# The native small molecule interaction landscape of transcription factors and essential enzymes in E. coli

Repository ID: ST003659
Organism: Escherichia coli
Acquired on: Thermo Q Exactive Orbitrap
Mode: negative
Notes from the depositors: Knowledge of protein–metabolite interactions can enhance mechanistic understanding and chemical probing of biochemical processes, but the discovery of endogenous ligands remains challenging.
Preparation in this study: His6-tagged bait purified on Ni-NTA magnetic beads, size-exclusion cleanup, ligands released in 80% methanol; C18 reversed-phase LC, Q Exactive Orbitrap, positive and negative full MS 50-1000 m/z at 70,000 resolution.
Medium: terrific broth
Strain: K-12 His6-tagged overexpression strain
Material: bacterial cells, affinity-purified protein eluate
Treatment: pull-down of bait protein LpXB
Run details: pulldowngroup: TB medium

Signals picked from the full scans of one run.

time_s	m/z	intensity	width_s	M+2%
31	241.071	1.0e4	6	-
31	214.152	9.7e3	12	-
32	239.165	1.2e4	27	-
32	200.136	1.1e4	14	-
33	123.027	1.3e4	30	-
33	493.806	1.0e4	10	-
36	120.080	1.3e4	18	-
36	267.160	1.2e4	17	-
36	255.087	1.2e4	41	-
36	147.080	9.8e3	14	-
36	177.928	9.5e3	6	-
37	160.909	1.2e4	35	-
37	107.016	1.1e4	15	-
37	271.155	1.1e4	10	-
37	112.003	1.1e4	18	-
38	237.149	1.3e4	30	-
38	193.107	9.4e3	13	-
40	192.853	1.5e4	42	-
40	145.040	1.3e4	33	-
40	236.173	1.2e4	30	-
40	134.060	1.2e4	10	-
40	119.049	1.1e4	19	-
41	286.002	2.0e4	19	-
41	214.859	1.3e4	9	-
41	237.113	1.2e4	14	-
41	265.144	1.1e4	23	-
41	161.023	1.0e4	6	-
41	285.207	9.3e3	19	-
42	216.853	1.1e5	40	-
42	175.024	1.4e4	13	-
42	251.165	1.2e4	8	-
42	270.251	1.1e4	10	-
44	313.165	1.3e4	26	-
44	157.013	1.2e4	9	-
44	132.922	1.1e4	8	-
44	311.150	1.0e4	8	-
45	161.912	5.7e4	45	-
45	189.040	1.7e4	21	-
45	146.992	1.6e4	13	-
45	241.071	1.0e4	5	-
